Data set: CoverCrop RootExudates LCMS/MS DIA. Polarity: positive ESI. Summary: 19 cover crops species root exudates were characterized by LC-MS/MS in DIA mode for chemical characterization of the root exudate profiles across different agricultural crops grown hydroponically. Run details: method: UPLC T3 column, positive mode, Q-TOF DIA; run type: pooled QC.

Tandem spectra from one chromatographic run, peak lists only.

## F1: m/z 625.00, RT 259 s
#	m/e	Rel. Int.
1	621.403	114
2	620.399	409
3	609.309	55
4	508.300	147
5	487.091	43
6	429.050	179
7	413.072	59
8	385.973	148
9	366.126	109
10	365.121	733
11	363.068	136
12	357.018	139
13	352.998	78
14	311.184	52
15	309.028	56
16	285.131	58
17	279.095	117
18	269.040	118
19	220.953	54
20	207.066	135
21	204.981	391
22	201.047	106
23	150.027	65
24	149.024	999
25	133.014	55
26	121.028	292
27	93.990	65
28	84.960	146

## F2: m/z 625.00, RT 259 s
#	m/e	Rel. Int.
1	621.403	162
2	620.400	568
3	508.302	140
4	475.326	54
5	429.049	106
6	385.973	99
7	366.125	153
8	365.121	999
9	363.068	122
10	357.019	104
11	352.999	48
12	311.185	89
13	309.029	49
14	285.132	91
15	279.095	148
16	269.041	103
17	236.999	43
18	220.953	43
19	207.066	119
20	204.981	324
21	201.048	145
22	150.028	62
23	149.023	885
24	133.013	68
25	121.029	264
26	93.989	62
27	91.054	60
28	84.960	199

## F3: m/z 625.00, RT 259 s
#	m/e	Rel. Int.
1	621.402	154
2	620.399	486
3	508.301	83
4	475.326	52
5	429.052	29
6	385.973	31
7	366.125	154
8	365.121	999
9	363.068	68
10	357.021	40
11	311.183	78
12	301.096	39
13	285.130	89
14	279.097	136
15	269.043	41
16	207.066	69
17	204.981	166
18	201.046	106
19	150.027	28
20	149.023	478
21	133.014	69
22	121.029	131
23	112.113	36
24	97.968	35
25	93.989	45
26	91.055	45
27	84.960	186
28	77.038	29

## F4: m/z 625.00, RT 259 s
#	m/e	Rel. Int.
1	621.401	90
2	620.399	336
3	508.299	40
4	475.325	56
5	435.221	21
6	367.121	17
7	366.124	157
8	365.121	999
9	363.068	22
10	311.184	55
11	301.096	26
12	285.130	70
13	279.111	35
14	279.093	78
15	269.041	18
16	207.065	23
17	204.981	60
18	201.047	84
19	149.024	196
20	140.069	24
21	133.014	56
22	121.029	47
23	115.055	19
24	97.968	29
25	96.962	16
26	91.054	33
27	84.960	142
28	77.039	24

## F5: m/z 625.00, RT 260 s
#	m/e	Rel. Int.
1	621.405	61
2	620.400	201
3	569.310	12
4	508.302	24
5	475.325	47
6	367.126	20
7	366.125	159
8	365.121	999
9	311.184	29
10	301.082	21
11	295.150	15
12	285.131	40
13	279.118	17
14	279.095	66
15	277.069	23
16	207.065	15
17	204.982	32
18	201.047	58
19	149.023	79
20	140.069	15
21	133.013	42
22	129.053	16
23	121.028	17
24	112.113	14
25	97.970	25
26	96.963	12
27	91.056	23
28	84.960	110

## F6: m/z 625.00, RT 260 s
#	m/e	Rel. Int.
1	621.402	45
2	620.399	157
3	582.159	14
4	569.312	28
5	508.300	16
6	475.326	38
7	367.126	20
8	366.125	167
9	365.314	13
10	365.121	999
11	311.183	24
12	301.076	10
13	285.130	21
14	279.127	14
15	279.110	17
16	279.093	46
17	277.070	24
18	204.981	31
19	201.047	48
20	149.024	50
21	133.014	43
22	129.054	20
23	115.054	12
24	107.050	10
25	97.969	18
26	91.055	20
27	84.960	86
28	77.039	12

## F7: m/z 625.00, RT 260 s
#	m/e	Rel. Int.
1	621.404	45
2	620.400	152
3	583.294	13
4	582.156	11
5	570.317	14
6	569.315	65
7	508.302	22
8	475.326	25
9	367.126	20
10	366.125	158
11	365.314	16
12	365.121	999
13	311.182	24
14	295.152	12
15	285.132	11
16	279.123	21
17	279.094	49
18	277.069	18
19	207.065	11
20	204.981	52
21	201.046	46
22	149.024	47
23	133.015	39
24	129.053	15
25	112.113	12
26	97.969	18
27	91.055	18
28	84.960	80

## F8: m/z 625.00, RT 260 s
#	m/e	Rel. Int.
1	621.404	54
2	620.400	198
3	583.294	23
4	570.319	32
5	569.314	133
6	508.299	32
7	475.327	19
8	367.128	24
9	366.125	160
10	365.121	999
11	311.184	28
12	279.123	19
13	279.094	56
14	277.068	20
15	269.042	16
16	207.067	15
17	204.981	81
18	201.047	57
19	149.024	74
20	133.014	39
21	129.052	16
22	121.029	17
23	115.055	13
24	97.970	20
25	96.962	13
26	93.989	15
27	91.055	20
28	84.960	91

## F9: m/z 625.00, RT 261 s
#	m/e	Rel. Int.
1	621.402	78
2	620.400	285
3	583.294	41
4	570.317	61
5	569.315	345
6	508.300	70
7	385.975	22
8	367.129	22
9	366.125	156
10	365.121	999
11	311.184	51
12	301.077	19
13	279.121	20
14	279.098	93
15	269.041	24
16	220.954	20
17	207.064	19
18	204.981	155
19	201.048	71
20	189.004	19
21	149.024	108
22	133.014	46
23	121.029	26
24	97.969	29
25	93.988	18
26	91.055	28
27	84.960	125
28	77.039	21

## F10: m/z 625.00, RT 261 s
#	m/e	Rel. Int.
1	621.405	137
2	620.400	448
3	585.290	31
4	583.296	63
5	571.322	30
6	570.319	169
7	569.315	750
8	509.305	49
9	508.299	146
10	429.049	34
11	385.971	37
12	366.125	152
13	365.121	999
14	357.019	37
15	311.184	106
16	279.121	44
17	279.097	125
18	269.042	63
19	220.954	38
20	204.981	294
21	201.047	121
22	149.024	208
23	140.068	34
24	133.014	78
25	121.028	41
26	97.969	41
27	91.054	35
28	84.960	206

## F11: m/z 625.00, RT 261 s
#	m/e	Rel. Int.
1	621.402	134
2	620.399	470
3	585.288	47
4	583.291	68
5	571.320	38
6	570.317	208
7	569.314	999
8	508.298	200
9	429.049	48
10	385.972	61
11	366.126	70
12	365.120	506
13	357.019	48
14	312.191	41
15	311.182	133
16	279.125	54
17	279.107	69
18	279.092	87
19	269.041	67
20	220.955	43
21	204.981	343
22	201.047	116
23	149.024	218
24	133.014	74
25	121.029	55
26	97.970	43
27	93.989	47
28	84.960	225

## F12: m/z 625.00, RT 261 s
#	m/e	Rel. Int.
1	621.403	121
2	620.400	405
3	583.295	79
4	571.324	43
5	570.318	210
6	569.315	999
7	508.299	177
8	429.050	49
9	385.972	50
10	365.121	213
11	357.019	46
12	312.192	37
13	311.183	152
14	301.078	39
15	279.108	55
16	279.093	107
17	269.040	58
18	220.954	40
19	207.067	44
20	204.981	328
21	201.047	125
22	149.024	234
23	133.014	47
24	121.028	50
25	97.970	36
26	91.054	42
27	84.960	191
28	77.039	40

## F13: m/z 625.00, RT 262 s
#	m/e	Rel. Int.
1	621.402	97
2	620.399	361
3	585.290	43
4	583.295	71
5	570.318	223
6	569.314	999
7	508.299	137
8	429.048	74
9	385.973	72
10	365.121	87
11	357.019	65
12	312.194	47
13	311.183	131
14	279.121	49
15	279.099	146
16	269.041	66
17	220.953	36
18	207.067	42
19	204.981	374
20	201.047	107
21	149.023	227
22	133.087	43
23	133.015	47
24	121.029	48
25	97.969	44
26	93.988	37
27	84.960	180
28	77.039	40

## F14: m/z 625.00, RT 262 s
#	m/e	Rel. Int.
1	621.402	109
2	620.399	397
3	585.288	54
4	583.293	54
5	571.320	40
6	570.319	244
7	569.314	999
8	508.300	114
9	429.049	87
10	385.973	96
11	357.019	89
12	352.997	52
13	311.183	145
14	279.121	62
15	279.107	47
16	279.093	90
17	269.041	98
18	236.999	45
19	220.955	58
20	207.066	54
21	204.980	457
22	201.047	129
23	149.024	280
24	133.014	49
25	121.029	71
26	93.989	40
27	91.054	40
28	84.960	183

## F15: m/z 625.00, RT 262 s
#	m/e	Rel. Int.
1	621.402	106
2	620.399	361
3	585.289	48
4	583.294	52
5	571.320	50
6	570.317	250
7	569.313	999
8	508.300	80
9	429.050	122
10	385.973	144
11	363.070	53
12	357.019	109
13	352.997	72
14	311.182	141
15	279.122	70
16	279.108	52
17	279.091	55
18	269.040	125
19	220.954	64
20	207.066	64
21	204.981	530
22	201.047	94
23	189.004	45
24	167.034	56
25	149.023	349
26	121.029	79
27	91.055	44
28	84.960	169

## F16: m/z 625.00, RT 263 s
#	m/e	Rel. Int.
1	621.403	77
2	620.399	272
3	585.289	46
4	583.293	44
5	571.320	45
6	570.318	226
7	569.315	999
8	508.300	79
9	429.050	130
10	385.972	147
11	376.100	43
12	363.069	46
13	357.019	99
14	352.998	74
15	311.184	122
16	279.121	81
17	279.095	82
18	269.041	117
19	220.954	58
20	207.065	54
21	204.981	435
22	201.046	78
23	184.133	41
24	167.035	59
25	149.024	279
26	133.014	39
27	121.028	69
28	84.960	135

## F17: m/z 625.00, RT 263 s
#	m/e	Rel. Int.
1	621.403	49
2	620.400	165
3	585.288	48
4	583.294	34
5	571.323	43
6	570.317	244
7	569.314	999
8	508.299	63
9	429.048	92
10	385.972	98
11	363.069	40
12	357.018	78
13	352.998	42
14	311.182	69
15	279.122	47
16	279.105	42
17	279.091	39
18	269.040	88
19	220.953	37
20	207.066	35
21	204.981	305
22	201.048	71
23	184.134	37
24	167.034	37
25	149.023	211
26	133.086	40
27	121.029	52
28	84.959	86

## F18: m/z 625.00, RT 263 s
#	m/e	Rel. Int.
1	621.402	31
2	620.399	119
3	585.288	51
4	583.294	26
5	571.321	49
6	570.318	246
7	569.314	999
8	547.332	33
9	508.300	62
10	429.049	50
11	385.972	54
12	363.071	26
13	357.019	44
14	352.998	23
15	311.183	53
16	279.120	40
17	279.104	43
18	269.039	45
19	207.067	24
20	204.981	204
21	201.047	45
22	184.133	25
23	167.035	25
24	149.024	135
25	133.087	36
26	133.014	41
27	121.029	32
28	84.960	69

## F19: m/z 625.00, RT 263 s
#	m/e	Rel. Int.
1	621.403	23
2	620.399	87
3	585.288	44
4	583.293	30
5	571.320	44
6	570.318	244
7	569.314	999
8	547.333	34
9	508.299	51
10	429.050	25
11	385.972	29
12	363.068	21
13	357.020	21
14	311.184	48
15	279.121	50
16	279.109	23
17	279.094	25
18	269.040	30
19	220.954	19
20	207.066	17
21	204.981	144
22	201.047	44
23	184.133	26
24	149.024	101
25	133.087	38
26	133.014	49
27	121.028	22
28	84.960	67

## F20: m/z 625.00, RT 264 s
#	m/e	Rel. Int.
1	621.402	28
2	620.399	107
3	585.288	45
4	583.296	52
5	571.321	43
6	570.317	241
7	569.314	999
8	547.334	31
9	508.300	46
10	449.313	18
11	363.069	28
12	347.204	20
13	311.183	58
14	279.118	67
15	279.093	34
16	269.043	17
17	207.067	20
18	204.981	91
19	201.047	52
20	184.134	30
21	149.024	78
22	133.087	40
23	133.014	73
24	121.028	18
25	97.969	16
26	91.055	18
27	89.060	17
28	84.960	81

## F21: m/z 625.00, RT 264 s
#	m/e	Rel. Int.
1	621.401	44
2	620.399	183
3	585.292	48
4	583.295	87
5	571.321	43
6	570.318	237
7	569.315	999
8	547.331	37
9	508.299	29
10	449.311	34
11	363.068	34
12	311.183	83
13	284.223	26
14	279.120	63
15	279.107	36
16	279.093	53
17	227.058	29
18	204.981	75
19	201.048	79
20	184.133	47
21	149.024	74
22	140.069	25
23	133.087	43
24	133.014	104
25	112.113	24
26	97.969	26
27	91.055	29
28	84.960	127

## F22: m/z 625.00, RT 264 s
#	m/e	Rel. Int.
1	621.404	96
2	620.398	340
3	585.293	44
4	583.294	116
5	570.318	227
6	569.314	999
7	449.311	71
8	435.224	47
9	421.240	47
10	363.069	70
11	347.205	46
12	311.184	154
13	284.223	45
14	279.122	85
15	279.106	68
16	279.091	80
17	227.059	96
18	204.981	51
19	201.047	134
20	184.134	94
21	166.124	47
22	149.023	89
23	140.069	47
24	133.087	52
25	133.014	208
26	97.969	53
27	91.054	43
28	84.960	216

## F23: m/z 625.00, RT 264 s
#	m/e	Rel. Int.
1	621.402	169
2	620.399	661
3	583.294	144
4	570.319	203
5	569.314	999
6	449.310	161
7	435.220	110
8	421.244	122
9	363.068	209
10	347.204	109
11	311.183	327
12	300.123	77
13	284.222	144
14	279.125	90
15	279.110	119
16	279.092	182
17	227.061	184
18	209.048	77
19	204.983	75
20	201.047	230
21	184.134	285
22	166.123	122
23	149.023	137
24	140.067	88
25	133.014	404
26	97.969	91
27	91.055	99
28	84.960	423

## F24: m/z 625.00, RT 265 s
#	m/e	Rel. Int.
1	621.402	257
2	620.399	999
3	583.297	160
4	570.323	180
5	569.315	864
6	449.309	349
7	435.221	266
8	421.244	290
9	363.068	576
10	347.205	241
11	341.157	190
12	330.209	202
13	311.183	661
14	301.076	155
15	284.222	495
16	279.121	218
17	279.096	642
18	227.061	512
19	209.049	238
20	208.114	170
21	201.047	523
22	184.133	946
23	166.123	396
24	149.024	366
25	133.014	536
26	97.969	193
27	91.055	206
28	84.960	983

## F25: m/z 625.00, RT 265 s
#	m/e	Rel. Int.
1	621.404	147
2	620.399	488
3	569.314	252
4	449.311	372
5	435.219	205
6	421.241	223
7	363.068	657
8	347.204	247
9	330.208	130
10	311.183	575
11	300.122	171
12	284.223	471
13	279.126	195
14	279.094	437
15	273.167	160
16	227.060	473
17	209.048	232
18	208.113	159
19	202.144	160
20	201.047	488
21	184.133	999
22	166.123	421
23	149.024	292
24	133.014	271
25	112.113	143
26	97.969	168
27	91.054	188
28	84.960	753

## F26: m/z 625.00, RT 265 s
#	m/e	Rel. Int.
1	620.399	258
2	449.310	324
3	435.220	178
4	421.240	248
5	363.068	515
6	347.203	183
7	341.156	122
8	311.183	573
9	301.075	111
10	300.120	157
11	284.223	450
12	279.119	195
13	279.095	423
14	273.168	128
15	227.059	508
16	209.049	259
17	208.113	115
18	202.145	138
19	201.047	364
20	184.134	999
21	166.122	426
22	149.024	320
23	140.069	119
24	133.013	139
25	112.112	141
26	97.969	135
27	91.054	140
28	84.960	703

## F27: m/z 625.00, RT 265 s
#	m/e	Rel. Int.
1	620.396	165
2	479.249	201
3	449.309	433
4	435.221	267
5	421.242	459
6	415.165	228
7	363.069	627
8	347.205	261
9	311.183	943
10	301.076	144
11	300.122	313
12	284.223	472
13	279.122	196
14	279.096	598
15	273.169	261
16	227.059	863
17	211.085	150
18	209.049	345
19	202.144	149
20	201.046	452
21	184.134	999
22	166.123	429
23	149.024	362
24	115.055	162
25	112.112	166
26	97.969	215
27	91.055	230
28	84.960	851

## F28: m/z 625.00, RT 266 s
#	m/e	Rel. Int.
1	479.245	139
2	449.310	579
3	435.221	295
4	421.241	464
5	415.164	220
6	363.069	384
7	347.204	267
8	311.183	999
9	301.075	150
10	300.121	261
11	284.223	255
12	279.122	155
13	279.103	194
14	279.093	388
15	273.168	258
16	227.059	885
17	225.022	134
18	211.083	134
19	209.050	409
20	201.047	401
21	184.134	571
22	166.124	246
23	149.024	242
24	115.054	152
25	112.112	180
26	97.969	166
27	91.054	221
28	84.960	793

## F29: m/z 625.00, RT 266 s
#	m/e	Rel. Int.
1	450.314	161
2	449.310	812
3	435.220	316
4	421.239	528
5	415.163	191
6	363.068	181
7	347.203	229
8	312.189	159
9	311.183	999
10	301.074	149
11	300.121	204
12	284.223	144
13	279.095	476
14	273.168	263
15	263.126	124
16	227.059	815
17	211.084	134
18	209.050	323
19	201.047	416
20	193.074	155
21	184.133	270
22	149.024	198
23	140.069	143
24	112.113	188
25	105.071	124
26	97.969	149
27	91.055	194
28	84.960	707

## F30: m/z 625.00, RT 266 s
#	m/e	Rel. Int.
1	465.267	121
2	450.314	185
3	449.310	999
4	435.220	277
5	421.242	496
6	415.166	127
7	363.068	110
8	347.205	253
9	312.186	115
10	311.183	885
11	301.076	145
12	300.121	137
13	279.117	127
14	279.095	400
15	273.168	252
16	263.126	166
17	227.060	596
18	209.049	268
19	201.047	387
20	184.133	115
21	149.024	122
22	140.070	114
23	115.054	118
24	112.113	161
25	97.969	148
26	96.962	91
27	91.054	158
28	84.960	628

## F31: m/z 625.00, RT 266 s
#	m/e	Rel. Int.
1	465.268	147
2	451.252	106
3	450.314	173
4	449.310	999
5	435.222	280
6	421.242	423
7	381.188	84
8	351.176	104
9	347.204	208
10	311.182	698
11	301.077	91
12	279.123	97
13	279.093	279
14	273.167	276
15	263.127	150
16	227.059	364
17	209.049	159
18	201.047	315
19	149.024	90
20	140.068	90
21	115.056	111
22	112.112	185
23	105.071	83
24	97.969	119
25	96.962	87
26	91.055	107
27	84.960	561
28	77.040	84

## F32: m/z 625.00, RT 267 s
#	m/e	Rel. Int.
1	465.269	154
2	451.251	130
3	450.314	160
4	449.310	999
5	435.221	313
6	421.242	388
7	347.204	213
8	345.153	81
9	312.187	85
10	311.183	607
11	301.075	148
12	279.126	117
13	279.095	425
14	273.168	308
15	271.154	98
16	263.127	174
17	249.110	85
18	227.060	221
19	209.050	109
20	201.047	349
21	157.134	109
22	140.068	86
23	112.113	202
24	105.070	79
25	97.970	180
26	96.962	93
27	91.054	156
28	84.960	629

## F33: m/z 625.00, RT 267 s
#	m/e	Rel. Int.
1	479.247	109
2	465.267	132
3	451.251	92
4	450.313	212
5	449.310	999
6	435.220	382
7	421.241	448
8	351.180	115
9	347.204	259
10	345.153	112
11	312.186	102
12	311.183	716
13	301.074	186
14	279.115	106
15	279.095	542
16	273.168	310
17	263.126	213
18	209.050	106
19	201.046	480
20	157.134	123
21	140.068	150
22	115.053	113
23	114.092	94
24	112.112	272
25	97.970	190
26	91.055	139
27	84.960	817
28	77.039	96

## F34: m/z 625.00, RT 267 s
#	m/e	Rel. Int.
1	479.248	119
2	450.312	178
3	449.310	903
4	435.220	351
5	421.241	538
6	351.181	156
7	347.205	360
8	345.154	178
9	335.110	146
10	311.184	998
11	301.075	243
12	293.136	117
13	279.126	154
14	279.097	675
15	273.168	296
16	271.152	113
17	263.127	252
18	229.069	158
19	201.047	605
20	198.066	128
21	157.134	159
22	140.068	172
23	115.055	151
24	112.113	346
25	97.969	230
26	96.962	126
27	91.055	134
28	84.960	999

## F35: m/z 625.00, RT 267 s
#	m/e	Rel. Int.
1	479.247	121
2	449.308	632
3	435.221	302
4	422.249	135
5	421.241	699
6	351.179	155
7	347.205	337
8	345.152	165
9	312.188	139
10	311.183	866
11	301.075	205
12	279.121	243
13	279.095	589
14	273.168	230
15	263.126	181
16	243.089	141
17	229.070	187
18	201.046	524
19	198.067	118
20	140.069	186
21	128.063	149
22	115.055	194
23	112.112	288
24	97.969	247
25	96.962	140
26	91.054	189
27	84.960	999
28	77.040	152

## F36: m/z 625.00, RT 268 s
#	m/e	Rel. Int.
1	449.309	358
2	435.221	276
3	421.240	636
4	347.204	258
5	345.150	151
6	335.113	121
7	312.187	110
8	311.183	806
9	309.167	150
10	301.075	172
11	293.138	113
12	279.122	106
13	279.095	490
14	273.168	289
15	263.125	138
16	243.090	142
17	229.070	129
18	201.047	512
19	140.070	175
20	128.063	109
21	115.054	154
22	112.112	260
23	105.070	128
24	100.077	122
25	97.969	201
26	96.962	122
27	91.054	150
28	84.960	999

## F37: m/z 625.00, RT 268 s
#	m/e	Rel. Int.
1	450.312	113
2	449.309	317
3	435.219	223
4	421.241	665
5	351.178	201
6	347.206	325
7	345.153	251
8	335.112	171
9	311.182	696
10	309.171	145
11	301.074	190
12	279.096	630
13	273.168	364
14	271.151	110
15	249.112	115
16	229.069	134
17	201.047	619
18	172.086	113
19	140.070	139
20	115.055	141
21	112.113	282
22	105.070	108
23	100.077	107
24	97.970	245
25	96.962	123
26	91.055	179
27	84.960	999
28	77.040	134

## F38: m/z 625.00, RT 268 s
#	m/e	Rel. Int.
1	449.310	379
2	435.222	218
3	421.242	570
4	351.180	164
5	347.203	225
6	345.153	241
7	335.112	146
8	311.183	558
9	309.170	154
10	301.076	137
11	280.097	93
12	279.094	514
13	273.168	425
14	263.126	106
15	249.111	105
16	229.143	111
17	229.069	125
18	207.066	97
19	201.046	492
20	140.068	138
21	128.062	117
22	115.055	183
23	112.113	226
24	105.070	119
25	97.969	237
26	91.055	179
27	84.960	999
28	77.040	123

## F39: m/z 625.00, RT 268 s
#	m/e	Rel. Int.
1	449.310	506
2	435.221	270
3	422.245	114
4	421.241	484
5	351.179	191
6	347.204	191
7	345.150	220
8	335.113	189
9	311.184	474
10	309.169	191
11	301.076	161
12	296.150	128
13	279.095	595
14	273.168	693
15	249.116	105
16	229.068	179
17	201.046	549
18	140.069	185
19	128.062	115
20	115.055	180
21	112.112	222
22	105.071	113
23	100.076	105
24	97.970	244
25	96.962	133
26	91.055	181
27	84.960	999
28	77.038	133

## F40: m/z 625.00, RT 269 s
#	m/e	Rel. Int.
1	588.409	108
2	450.312	103
3	449.310	618
4	435.219	223
5	421.241	407
6	351.180	143
7	347.204	191
8	345.152	311
9	335.109	219
10	311.184	416
11	309.168	142
12	301.076	131
13	280.096	100
14	279.094	519
15	273.168	910
16	251.127	110
17	249.110	101
18	229.069	194
19	201.047	535
20	140.069	191
21	128.061	99
22	115.055	157
23	112.111	160
24	105.070	108
25	97.970	218
26	91.054	152
27	84.960	999
28	77.039	110

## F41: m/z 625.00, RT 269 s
#	m/e	Rel. Int.
1	588.411	124
2	450.319	158
3	449.311	692
4	435.221	217
5	421.241	397
6	351.184	160
7	347.202	179
8	345.152	268
9	335.110	310
10	311.183	409
11	309.169	181
12	301.076	107
13	296.149	107
14	279.094	459
15	274.171	100
16	273.168	999
17	251.128	135
18	249.111	117
19	229.141	106
20	229.069	185
21	201.046	480
22	140.068	149
23	115.054	95
24	112.112	194
25	97.969	223
26	96.961	97
27	91.054	157
28	84.960	882

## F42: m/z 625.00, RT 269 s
#	m/e	Rel. Int.
1	613.337	235
2	588.412	142
3	449.310	511
4	435.220	199
5	421.240	443
6	351.181	120
7	347.204	139
8	345.154	241
9	335.110	353
10	311.183	416
11	309.169	108
12	301.077	85
13	296.149	111
14	279.095	410
15	274.169	107
16	273.168	999
17	251.127	87
18	249.111	89
19	229.067	121
20	201.047	418
21	140.070	153
22	128.064	118
23	114.092	98
24	112.113	145
25	105.070	102
26	97.969	175
27	91.055	131
28	84.959	761

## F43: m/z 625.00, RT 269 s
#	m/e	Rel. Int.
1	614.345	107
2	613.340	481
3	588.413	184
4	449.310	305
5	435.220	235
6	421.241	616
7	351.181	120
8	347.205	149
9	345.153	190
10	335.110	406
11	311.183	418
12	309.169	102
13	301.077	103
14	296.149	121
15	280.098	97
16	279.094	478
17	274.171	110
18	273.168	999
19	249.112	115
20	229.068	122
21	201.047	480
22	149.025	90
23	140.068	111
24	128.062	109
25	112.113	168
26	97.969	175
27	91.054	125
28	84.960	720

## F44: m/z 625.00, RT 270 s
#	m/e	Rel. Int.
1	614.344	195
2	613.340	794
3	588.409	168
4	449.312	208
5	435.220	275
6	422.242	83
7	421.240	641
8	351.180	100
9	347.206	101
10	345.151	134
11	335.111	315
12	311.184	397
13	301.077	87
14	296.151	71
15	295.153	84
16	279.094	386
17	274.170	111
18	273.167	999
19	249.114	104
20	229.069	97
21	201.047	339
22	140.068	77
23	115.054	98
24	112.112	145
25	97.969	155
26	96.962	76
27	91.054	151
28	84.960	685

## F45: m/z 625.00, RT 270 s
#	m/e	Rel. Int.
1	614.345	233
2	613.340	999
3	588.410	163
4	457.202	63
5	435.220	239
6	422.249	64
7	421.241	578
8	351.181	99
9	347.206	82
10	345.153	157
11	335.111	177
12	311.183	320
13	301.074	70
14	279.093	338
15	274.171	89
16	273.167	880
17	249.109	88
18	229.069	57
19	201.047	295
20	171.083	61
21	140.068	72
22	128.062	84
23	115.055	80
24	112.112	117
25	97.969	139
26	96.962	62
27	91.055	122
28	84.960	522

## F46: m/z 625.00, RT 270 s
#	m/e	Rel. Int.
1	614.344	232
2	613.340	999
3	588.411	158
4	435.217	147
5	422.246	60
6	421.241	350
7	351.179	58
8	345.153	86
9	335.111	91
10	311.183	153
11	296.199	49
12	279.094	240
13	274.171	70
14	273.168	643
15	249.109	54
16	229.141	70
17	229.069	49
18	201.047	215
19	171.081	52
20	140.069	61
21	133.086	51
22	128.062	71
23	115.054	66
24	112.113	63
25	105.070	52
26	97.968	93
27	91.054	59
28	84.960	432

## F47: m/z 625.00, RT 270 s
#	m/e	Rel. Int.
1	615.349	43
2	614.346	207
3	613.341	999
4	589.414	40
5	588.412	175
6	435.220	113
7	422.247	37
8	421.241	262
9	351.182	70
10	347.202	39
11	345.152	68
12	335.111	62
13	311.183	131
14	301.074	39
15	296.202	187
16	279.094	182
17	274.172	55
18	273.167	507
19	249.110	43
20	201.047	167
21	171.081	43
22	140.069	52
23	133.088	42
24	114.092	37
25	112.113	48
26	97.969	57
27	91.055	63
28	84.960	287

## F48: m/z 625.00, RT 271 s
#	m/e	Rel. Int.
1	615.345	38
2	614.344	230
3	613.341	999
4	589.413	45
5	588.411	143
6	435.221	86
7	421.241	207
8	351.184	56
9	345.152	35
10	335.111	35
11	311.184	121
12	301.076	39
13	297.205	80
14	296.201	382
15	279.094	204
16	274.170	51
17	273.167	436
18	267.159	35
19	229.142	55
20	201.047	190
21	140.070	49
22	133.086	48
23	128.063	39
24	112.112	45
25	97.969	57
26	91.054	37
27	84.960	289
28	77.040	34

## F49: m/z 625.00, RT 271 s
#	m/e	Rel. Int.
1	615.346	50
2	614.345	242
3	613.341	999
4	589.415	49
5	588.410	108
6	435.222	72
7	421.241	197
8	351.183	56
9	345.154	40
10	311.184	118
11	297.205	139
12	296.201	749
13	279.094	174
14	274.172	54
15	273.168	412
16	267.157	42
17	249.110	40
18	229.142	60
19	201.046	130
20	140.069	47
21	133.086	36
22	115.053	36
23	112.112	41
24	105.070	33
25	97.970	69
26	96.962	35
27	91.055	53
28	84.960	268

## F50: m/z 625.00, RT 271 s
#	m/e	Rel. Int.
1	615.349	34
2	614.344	214
3	613.339	890
4	591.357	31
5	588.410	66
6	435.221	45
7	434.284	29
8	421.241	143
9	381.190	27
10	351.180	45
11	345.152	26
12	311.184	107
13	297.204	185
14	296.201	999
15	279.095	124
16	274.172	47
17	273.168	426
18	267.158	45
19	249.110	33
20	229.139	40
21	201.047	115
22	149.023	29
23	140.068	36
24	133.087	43
25	112.112	34
26	97.969	50
27	91.055	39
28	84.960	223

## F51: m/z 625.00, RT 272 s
#	m/e	Rel. Int.
1	615.347	44
2	614.344	195
3	613.341	818
4	591.358	30
5	588.407	26
6	449.308	26
7	435.222	24
8	421.241	79
9	351.184	39
10	311.184	70
11	301.076	26
12	297.205	220
13	296.201	999
14	279.093	97
15	274.172	40
16	273.167	327
17	267.158	34
18	264.173	24
19	249.112	26
20	229.141	36
21	201.047	92
22	140.068	29
23	133.085	32
24	115.055	26
25	114.092	22
26	97.969	41
27	91.054	29
28	84.960	160
